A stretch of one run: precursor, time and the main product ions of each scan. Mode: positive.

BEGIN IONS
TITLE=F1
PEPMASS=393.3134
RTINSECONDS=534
268.1830 100
393.3125 38
253.1590 20
269.1876 18
267.1768 8
224.1554 7
199.1139 6
197.1320 5
173.0967 5
214.1391 5
227.1450 5
211.1494 5
215.1399 5
241.1495 5
183.1181 5
254.1591 4
171.1158 4
270.1906 4
223.1459 3
229.1511 3
209.1320 3
181.1053 3
END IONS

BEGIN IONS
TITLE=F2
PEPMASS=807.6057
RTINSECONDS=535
415.2948 100
416.2979 30
433.3058 30
434.3099 9
417.3020 5
456.3218 3
END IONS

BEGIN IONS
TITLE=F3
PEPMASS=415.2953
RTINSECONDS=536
415.2954 100
119.0928 4
216.1895 4
END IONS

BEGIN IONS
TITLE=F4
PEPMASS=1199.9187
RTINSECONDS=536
415.2951 100
433.3059 30
416.2983 30
434.3083 10
456.3233 6
417.3035 5
807.6168 4
457.3203 3
808.6149 2
807.5827 2
END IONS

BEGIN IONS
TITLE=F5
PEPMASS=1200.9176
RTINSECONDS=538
415.2976 100
433.3060 39
416.3000 30
434.3068 12
732.5195 9
456.3173 8
808.6114 8
226.9524 5
733.5270 5
417.3006 5
415.2082 4
732.4453 4
807.5836 3
352.9169 2
425.9860 2
270.9748 2
661.1697 2
END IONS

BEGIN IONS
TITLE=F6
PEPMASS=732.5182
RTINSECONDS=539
476.2745 100
732.5166 42
477.2754 24
454.2941 16
478.2867 7
729.5309 3
226.9530 3
455.2964 2
END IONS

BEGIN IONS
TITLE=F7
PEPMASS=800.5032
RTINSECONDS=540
732.5133 100
476.2703 67
733.5160 57
477.2689 18
226.9544 15
734.5256 11
732.4149 10
415.2954 8
797.5309 7
476.1637 6
733.4119 6
477.2249 5
184.0789 5
733.3589 5
415.2541 5
369.1798 5
488.2737 4
800.5005 4
405.3131 4
407.3419 4
662.5430 4
END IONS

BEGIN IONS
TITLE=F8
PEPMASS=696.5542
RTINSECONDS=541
414.2950 100
339.2630 71
201.1651 70
215.1786 50
321.2533 37
415.2949 35
158.0836 34
340.2756 30
252.1592 23
243.1792 20
175.1492 18
177.1265 17
216.1833 17
238.1453 16
185.1373 15
203.1800 14
257.1905 13
163.1106 12
121.1026 12
158.0600 12
161.1325 12
163.1472 11
END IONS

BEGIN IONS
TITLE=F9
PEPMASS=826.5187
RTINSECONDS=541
758.5281 100
476.2745 59
759.5358 50
477.2786 23
760.5328 16
760.4880 8
758.3698 5
477.2068 5
476.1721 4
478.2765 2
END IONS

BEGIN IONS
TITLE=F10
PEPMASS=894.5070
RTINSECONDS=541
758.5317 100
476.2728 75
759.5364 48
760.5415 16
477.2737 15
761.5331 5
478.2833 3
478.2572 2
758.3412 2
226.9585 2
759.3807 2
477.1246 2
END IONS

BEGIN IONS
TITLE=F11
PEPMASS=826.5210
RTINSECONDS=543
758.5328 100
476.2724 87
759.5312 47
477.2757 20
760.5348 17
226.9515 7
761.4769 4
759.3592 4
478.2805 3
758.2806 3
216.9302 3
184.0760 3
216.9084 3
542.2302 2
760.4138 2
198.0729 2
476.1479 2
760.3627 2
479.2393 2
END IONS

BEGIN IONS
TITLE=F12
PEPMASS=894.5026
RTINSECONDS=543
758.5286 100
476.2704 68
759.5392 53
477.2734 27
760.5469 16
760.4902 7
758.3423 5
226.9402 4
761.5339 3
420.8895 3
352.8998 3
759.3962 3
760.4130 3
373.2237 2
258.9708 2
336.9151 2
556.9158 2
759.2341 2
294.9448 2
205.1367 2
476.1239 2
END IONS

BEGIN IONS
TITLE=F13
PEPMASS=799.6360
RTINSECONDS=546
417.3123 100
405.3114 39
435.3220 36
418.3145 30
406.3159 15
423.3222 14
436.3188 11
458.3348 6
419.3125 4
424.3279 4
459.3394 4
415.2979 3
226.9526 3
446.3412 3
417.2020 3
200.9536 3
433.2893 2
599.4525 2
406.2606 2
437.3281 2
END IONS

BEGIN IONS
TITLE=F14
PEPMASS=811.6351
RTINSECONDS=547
429.3116 100
417.3089 94
405.3111 42
430.3114 38
435.3212 29
418.3157 29
447.3234 25
184.0751 16
423.3157 13
448.3250 12
436.3245 12
200.9549 10
407.3262 8
406.3195 8
429.2195 8
336.9277 7
415.3008 6
431.3169 6
419.3074 5
458.3246 5
449.3384 4
470.3484 4
END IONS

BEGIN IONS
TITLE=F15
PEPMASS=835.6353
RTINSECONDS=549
429.3094 100
447.3205 33
430.3145 30
448.3255 11
431.3195 6
470.3385 5
END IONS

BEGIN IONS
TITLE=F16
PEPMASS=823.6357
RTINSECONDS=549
429.3098 100
417.3105 73
447.3192 34
430.3148 30
418.3164 28
435.3185 22
415.2955 9
436.3259 8
448.3235 7
470.3426 6
458.3442 6
431.3100 5
416.2975 4
417.1985 4
758.5368 3
419.3249 3
433.2976 3
471.3438 2
430.2164 2
END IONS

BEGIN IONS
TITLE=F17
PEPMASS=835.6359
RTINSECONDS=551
429.3099 100
447.3221 42
430.3124 34
431.3217 8
470.3343 8
448.3200 7
226.9522 5
362.9289 3
471.3345 3
429.1918 2
END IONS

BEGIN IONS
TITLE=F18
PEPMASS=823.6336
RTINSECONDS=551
429.3108 100
417.3154 81
447.3242 51
430.3089 41
435.3194 30
415.3017 27
626.4684 17
418.3053 16
200.9557 15
625.4836 13
436.3250 12
470.3395 12
458.3338 11
429.2248 10
158.9675 10
434.3138 9
416.2920 9
327.2270 8
758.5281 8
226.9375 8
448.3295 7
216.9256 7
END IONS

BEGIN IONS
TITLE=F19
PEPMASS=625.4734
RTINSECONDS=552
343.2173 100
622.0257 87
625.4709 53
226.9523 44
623.0247 40
262.2545 24
216.9240 20
327.2263 20
344.2187 19
539.9943 15
158.9660 14
478.0022 13
218.9237 10
623.4529 9
263.2538 9
475.9935 9
343.1258 9
607.4581 8
558.0198 7
248.9800 6
200.9484 6
352.8022 6
END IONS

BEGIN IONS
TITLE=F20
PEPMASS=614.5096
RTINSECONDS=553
614.5093 100
319.2258 7
333.2465 5
216.9253 4
226.9533 4
200.9530 4
612.5046 4
544.2904 3
362.2597 3
275.9684 3
134.9977 2
176.0681 2
158.9689 2
240.9187 2
463.3779 2
218.8948 2
END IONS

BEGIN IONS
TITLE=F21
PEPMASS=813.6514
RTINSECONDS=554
429.3088 100
447.3250 36
430.3144 31
407.3250 22
448.3257 12
425.3404 11
470.3336 9
408.3303 6
431.3175 6
158.9626 4
184.0695 4
426.3352 4
471.3373 3
449.3304 3
200.9507 2
218.9265 2
END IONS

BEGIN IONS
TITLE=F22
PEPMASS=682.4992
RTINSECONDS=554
614.5082 100
615.5132 54
226.9521 18
158.9642 15
616.5184 9
216.9178 8
625.4787 7
614.4086 7
356.2660 6
403.2458 5
326.8872 5
679.5844 5
607.6143 4
615.3455 4
161.1374 4
402.3213 4
467.2842 4
END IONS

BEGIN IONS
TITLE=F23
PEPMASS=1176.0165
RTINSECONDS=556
407.3269 100
425.3381 54
408.3311 31
426.3419 17
448.3547 6
791.6749 4
409.3338 4
792.6791 3
427.3475 3
449.3570 3
END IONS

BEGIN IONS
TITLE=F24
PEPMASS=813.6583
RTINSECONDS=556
429.3124 100
447.3250 34
430.3117 29
407.3299 28
448.3297 15
425.3410 14
184.0755 13
408.3301 11
433.3432 8
431.2980 7
470.3389 6
471.3394 5
431.3338 5
447.2383 4
470.3048 4
430.2426 4
158.9690 4
426.3475 4
226.9523 3
614.5013 3
451.3491 3
336.9390 2
END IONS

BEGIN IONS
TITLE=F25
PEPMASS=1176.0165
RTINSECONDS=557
407.3272 100
425.3379 55
408.3301 34
426.3411 18
448.3506 8
791.6712 6
409.3337 5
449.3499 3
792.6806 3
427.3502 3
426.2663 2
END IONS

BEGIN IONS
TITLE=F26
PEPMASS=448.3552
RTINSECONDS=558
407.3288 100
425.3381 63
408.3306 36
426.3445 16
409.3289 9
448.3568 7
427.3572 6
408.2428 3
110.0670 3
306.2004 3
386.3652 3
107.9265 3
201.1541 3
407.1600 3
END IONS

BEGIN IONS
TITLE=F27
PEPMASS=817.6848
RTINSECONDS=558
407.3261 100
433.3436 91
425.3379 50
451.3530 46
408.3293 26
434.3459 21
452.3574 18
426.3383 14
429.3111 11
226.9489 9
447.3261 8
448.3462 8
430.3140 7
474.3677 7
452.3128 7
815.6235 7
409.3275 6
434.2832 5
437.2003 5
158.9638 4
815.5856 4
216.9181 4
END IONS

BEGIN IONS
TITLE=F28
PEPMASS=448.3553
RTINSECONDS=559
407.3260 100
425.3376 46
408.3338 31
426.3375 20
407.2462 5
408.2661 4
446.3803 3
176.0671 3
426.1542 3
427.2838 3
188.0331 2
408.4328 2
204.1692 2
409.2791 2
END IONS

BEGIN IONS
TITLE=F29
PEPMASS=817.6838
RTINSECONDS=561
407.3299 100
433.3452 75
425.3409 54
451.3573 53
814.5870 45
813.5851 31
426.3327 31
226.9507 28
434.3470 28
429.3130 23
815.5854 23
815.6131 23
408.3305 22
431.3089 17
216.9245 16
429.2733 16
814.5068 16
474.3707 15
452.3492 14
430.3159 13
448.3305 12
447.3315 11
END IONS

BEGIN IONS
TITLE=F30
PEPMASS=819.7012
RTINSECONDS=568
421.3422 100
439.3540 56
422.3463 29
440.3617 18
462.3702 8
423.3489 5
226.9485 4
216.9228 3
441.3615 3
463.3662 2
439.2399 2
158.9648 2
END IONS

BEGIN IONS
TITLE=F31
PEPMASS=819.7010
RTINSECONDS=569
421.3435 100
439.3525 54
422.3459 27
440.3562 18
462.3720 7
423.3655 5
433.3440 5
226.9493 5
216.9245 4
441.3617 4
439.2545 4
439.2096 3
421.2159 3
184.0718 3
422.2649 3
760.5559 3
407.3195 3
421.1650 2
437.1931 2
463.3836 2
407.2984 2
END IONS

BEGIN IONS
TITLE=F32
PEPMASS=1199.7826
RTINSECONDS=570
1199.7828 100
1197.7697 4
226.9534 4
1197.6068 2
430.9232 1
259.1202 1
420.8753 1
END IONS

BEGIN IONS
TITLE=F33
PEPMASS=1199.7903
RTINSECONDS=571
1199.7775 100
1197.7604 7
226.9528 6
312.0511 4
1197.8273 4
336.9253 4
1197.6421 3
294.9353 3
368.8463 2
354.8590 2
456.8381 2
686.4714 2
326.2345 2
590.7688 2
END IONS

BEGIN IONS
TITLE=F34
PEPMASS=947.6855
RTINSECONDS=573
947.6896 100
325.2126 25
226.9527 22
158.9714 13
200.9505 10
216.9302 9
323.1956 9
326.2091 7
294.9445 6
336.9346 6
206.8963 6
309.2633 5
404.8615 5
498.8875 5
226.9016 5
464.2075 5
216.9032 4
463.1985 4
811.4310 4
270.9717 4
187.0950 4
172.9898 4
END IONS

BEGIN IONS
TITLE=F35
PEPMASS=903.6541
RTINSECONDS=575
903.6589 100
226.9531 38
216.9185 14
430.9172 14
362.9264 13
327.2269 9
158.9646 8
200.9512 7
218.9225 6
702.4759 4
701.5112 4
348.2085 4
419.2462 4
701.3286 4
769.4838 3
901.6091 3
818.7420 3
770.5083 3
162.0115 3
362.8775 3
639.4911 3
494.2909 3
END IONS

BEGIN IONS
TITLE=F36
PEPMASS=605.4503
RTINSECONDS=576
323.1918 100
327.2238 87
200.9525 66
325.2086 45
324.1985 18
326.2180 16
327.1761 14
328.2271 12
216.9270 11
226.9530 10
321.2368 8
324.1752 7
603.4863 5
352.7921 5
264.2632 4
200.9003 4
135.0074 4
316.8719 4
387.2419 4
END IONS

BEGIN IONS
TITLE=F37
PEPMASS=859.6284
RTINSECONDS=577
859.6329 100
226.9483 15
216.9252 7
158.9649 5
200.9521 5
433.3440 4
323.1933 4
135.0084 3
352.9000 3
451.3448 3
354.8921 3
218.9088 2
325.2029 2
435.3627 2
857.5727 2
265.2321 2
244.9764 2
245.0836 2
448.2514 2
857.6309 2
362.9026 2
386.8021 2
END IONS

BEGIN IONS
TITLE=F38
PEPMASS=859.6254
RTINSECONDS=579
859.6243 100
226.9502 20
216.9250 13
158.9601 8
243.9407 6
270.9875 6
270.9678 3
336.9296 3
379.9091 3
294.9328 3
362.9399 3
120.9888 3
143.0207 3
325.2158 3
328.0351 3
463.9893 3
259.0744 3
420.8862 3
202.0444 3
200.9517 3
243.1314 3
410.7477 3
END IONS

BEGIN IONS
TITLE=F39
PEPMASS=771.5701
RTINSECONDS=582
771.5730 100
226.9527 29
360.3226 23
158.9669 7
362.9188 5
361.3156 3
430.9131 3
294.9344 3
639.4911 3
361.2727 2
246.0870 2
129.9918 2
769.5255 2
297.1402 2
453.2830 2
453.3647 2
299.1148 2
363.9215 2
183.0978 1
216.9205 1
END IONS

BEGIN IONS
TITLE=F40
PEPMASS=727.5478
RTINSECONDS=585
727.5443 100
216.9225 9
685.4264 8
226.9487 7
200.9524 5
686.4418 4
218.9240 3
327.2206 3
388.8471 3
317.2148 3
685.3535 2
299.1989 2
524.9349 2
320.8900 2
270.9742 2
316.8701 2
END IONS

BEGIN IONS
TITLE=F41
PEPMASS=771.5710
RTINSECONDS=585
226.9516 100
771.5724 60
158.9659 19
360.3168 16
362.9309 11
430.8961 7
327.2213 5
294.9366 4
435.3622 4
361.3385 4
436.3645 3
581.4583 3
162.0505 3
216.9245 3
158.9298 3
298.9661 3
430.8417 3
200.9496 3
404.9037 3
226.8681 3
228.9576 3
769.3839 3
END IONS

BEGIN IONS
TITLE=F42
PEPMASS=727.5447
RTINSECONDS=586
727.5457 100
685.4450 14
226.9527 11
200.9557 7
327.1960 6
685.3839 5
216.9240 5
325.2126 4
158.9672 3
294.9471 3
725.5610 2
327.2304 2
251.9706 2
349.2112 2
190.9209 2
END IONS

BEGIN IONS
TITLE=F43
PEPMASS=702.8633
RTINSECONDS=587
226.9525 100
158.9656 23
362.9239 11
294.9426 8
227.9575 5
216.9212 4
297.9943 3
200.9446 3
228.9510 3
421.2885 3
244.9768 2
632.9883 2
364.8996 2
159.9664 2
END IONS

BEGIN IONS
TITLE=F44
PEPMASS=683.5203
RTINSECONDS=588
683.5225 100
226.9430 17
216.9215 12
158.9669 6
176.0755 4
218.9280 3
284.9536 3
412.8535 3
463.3272 3
558.3868 3
409.9839 2
175.0302 2
206.9010 2
END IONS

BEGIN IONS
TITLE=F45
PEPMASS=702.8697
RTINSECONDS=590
226.9520 100
158.9650 16
362.9308 11
294.9333 6
227.9573 3
162.0464 3
174.9575 3
430.9085 3
407.2947 2
161.0298 2
400.9819 2
175.0354 2
407.2551 2
END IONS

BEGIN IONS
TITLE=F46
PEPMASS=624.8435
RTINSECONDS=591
622.0316 100
226.9524 42
216.9223 38
540.0129 33
158.9664 33
623.0320 30
541.0115 11
477.9820 10
558.0268 9
621.9120 9
218.9263 9
415.9698 8
340.3573 8
200.9506 7
413.9707 7
393.9791 6
291.9437 6
559.5314 6
622.9524 6
354.9508 6
247.9393 5
457.9917 5
END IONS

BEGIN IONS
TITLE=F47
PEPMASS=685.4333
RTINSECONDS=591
685.4338 100
683.5139 1
END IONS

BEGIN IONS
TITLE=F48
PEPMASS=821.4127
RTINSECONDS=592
685.4357 100
686.4389 56
687.4374 14
216.9197 5
226.9454 4
685.2713 4
726.4669 4
688.4554 3
218.9197 3
158.9599 3
686.3026 3
703.4589 3
323.1724 2
685.2302 2
END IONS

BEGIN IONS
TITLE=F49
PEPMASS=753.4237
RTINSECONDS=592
685.4303 100
686.4393 43
226.9475 10
216.9289 9
687.4570 9
685.2128 5
615.4922 5
687.3451 4
218.9101 4
616.4700 4
663.4541 3
750.5676 3
687.3984 3
341.2572 3
158.9637 3
496.2499 3
709.3989 2
607.4310 2
751.5557 2
287.9407 2
727.4796 2
324.2011 2
END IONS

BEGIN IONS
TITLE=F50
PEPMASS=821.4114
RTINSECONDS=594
685.4338 100
686.4375 40
226.9542 19
687.4413 16
216.9188 10
158.9655 9
341.2473 7
323.1996 6
156.1417 6
218.9198 5
494.2889 5
158.1578 4
336.9345 3
295.9387 3
686.3008 3
410.8304 3
352.8861 3
421.0862 3
160.0587 3
620.2410 3
200.9633 3
616.4866 3
END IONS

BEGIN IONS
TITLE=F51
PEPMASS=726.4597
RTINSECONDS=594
685.4338 100
686.4359 45
687.4418 13
726.4641 2
END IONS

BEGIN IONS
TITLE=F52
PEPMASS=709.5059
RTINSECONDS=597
641.5098 100
642.5187 45
551.3284 37
495.2604 33
200.9541 31
226.9492 23
607.4135 22
552.3386 21
607.3777 13
439.2089 10
608.4022 9
496.2627 9
641.4189 8
216.9219 7
663.4354 7
158.9728 6
176.0646 6
643.4344 6
327.2206 6
325.2096 6
439.1668 6
244.9676 6
END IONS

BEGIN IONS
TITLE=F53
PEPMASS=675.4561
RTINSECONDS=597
325.2088 100
200.9521 61
327.2233 55
326.2128 17
328.2267 13
270.9825 12
336.9279 10
673.5392 8
226.9443 7
135.0046 7
158.9657 6
672.5600 6
201.9553 6
328.1796 5
216.9258 5
201.9248 5
607.4114 5
607.4474 5
155.0352 5
218.9295 5
608.4587 4
336.8421 4
END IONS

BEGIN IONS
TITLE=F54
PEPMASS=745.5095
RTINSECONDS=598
200.9509 100
325.2090 68
327.2220 46
336.9275 44
226.9497 23
326.2095 17
336.8977 15
135.0024 14
328.2210 14
685.4255 11
270.9770 11
200.9154 10
404.9044 10
337.9155 9
158.9460 8
741.5666 8
406.9393 7
607.4486 7
742.5151 7
608.4223 6
271.9863 5
341.0412 5
END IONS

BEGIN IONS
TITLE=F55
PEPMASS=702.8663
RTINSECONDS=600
226.9513 100
158.9663 23
362.9364 11
294.9390 11
227.9543 7
700.5682 3
430.9139 3
699.5589 3
306.8848 2
298.0165 2
END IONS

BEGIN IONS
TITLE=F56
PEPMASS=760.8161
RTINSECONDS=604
226.9503 100
216.9200 29
218.9218 22
352.8898 21
158.9666 15
200.9502 13
294.9370 11
420.8846 9
227.9521 7
362.9207 7
218.8909 7
352.8542 7
327.2144 7
363.9192 6
270.9781 6
422.8811 6
693.4442 5
226.9045 5
488.8752 5
336.9312 4
148.1216 4
197.7710 4
END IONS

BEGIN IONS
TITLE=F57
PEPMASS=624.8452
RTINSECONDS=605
622.0259 100
226.9503 54
216.9261 32
623.0298 25
158.9668 21
540.0048 18
200.9603 10
477.9904 9
621.8425 9
558.0050 9
200.9463 9
340.3528 9
621.8955 7
135.0045 6
331.9540 6
311.2613 6
218.9274 6
362.9301 5
354.9035 5
331.9248 4
147.0164 4
218.8914 4
END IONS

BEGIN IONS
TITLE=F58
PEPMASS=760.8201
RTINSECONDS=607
226.9506 100
216.9199 31
158.9628 30
200.9490 14
420.8780 14
352.8911 10
362.9164 10
184.0756 9
294.9374 8
430.9246 7
218.9238 6
758.5319 6
135.0087 5
353.9075 5
488.8698 4
392.1890 4
555.4533 4
227.9374 4
287.1571 4
292.9251 4
270.9702 4
548.8950 4
END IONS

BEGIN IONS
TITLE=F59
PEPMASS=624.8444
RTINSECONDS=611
622.0250 100
226.9514 47
158.9645 34
623.0428 33
216.9236 29
218.9165 22
540.0118 21
200.9551 14
135.0027 12
455.9884 10
477.9965 9
558.0226 9
621.9070 8
333.9271 7
227.9521 7
340.3583 7
539.9619 7
622.9540 6
351.9544 6
393.9552 6
416.9883 5
311.2778 5
END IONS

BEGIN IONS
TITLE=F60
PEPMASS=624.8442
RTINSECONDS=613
622.0253 100
226.9524 57
216.9268 38
158.9668 25
623.0267 21
540.0142 16
539.9529 13
218.9216 12
135.0080 11
211.1644 10
477.9919 10
311.2967 9
325.2125 8
455.9827 8
340.3495 7
413.9716 6
541.0176 6
269.9417 6
269.9195 6
494.2944 5
200.9595 5
353.9512 4
END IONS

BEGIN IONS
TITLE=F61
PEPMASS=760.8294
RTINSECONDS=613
226.9548 100
216.9251 42
158.9635 23
352.9027 15
421.3063 12
218.9223 10
420.8854 9
422.8703 9
200.9529 7
362.9137 7
621.4861 7
758.6248 6
101.0658 5
270.9832 5
184.0743 5
294.9439 5
167.1609 5
464.3377 4
430.9232 4
227.9657 4
480.8429 4
226.8740 4
END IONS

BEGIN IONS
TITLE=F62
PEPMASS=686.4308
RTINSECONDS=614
686.4359 100
226.9562 53
216.9277 52
158.9657 25
282.2804 23
341.2510 18
218.9194 17
264.2700 16
280.9036 14
134.9959 13
200.9539 11
325.1991 10
386.3596 10
123.1187 10
365.9370 10
176.0599 10
222.9819 10
END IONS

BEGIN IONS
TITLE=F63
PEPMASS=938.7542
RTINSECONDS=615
226.9525 100
430.9138 23
326.8755 11
216.9201 11
294.9345 11
362.9261 10
404.9108 10
270.9724 10
609.4869 10
935.6989 8
200.9441 8
362.8624 8
917.5613 8
308.9374 7
158.9635 7
178.9020 6
336.9237 6
218.9163 6
273.0762 5
472.9040 5
438.1581 5
327.2157 5
END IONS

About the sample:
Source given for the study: animalia
MS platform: maXis
Preparation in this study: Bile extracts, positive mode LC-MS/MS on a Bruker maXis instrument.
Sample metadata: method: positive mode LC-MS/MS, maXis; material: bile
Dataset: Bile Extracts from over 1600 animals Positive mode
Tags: Bile Acids, Animals, Bile Salts
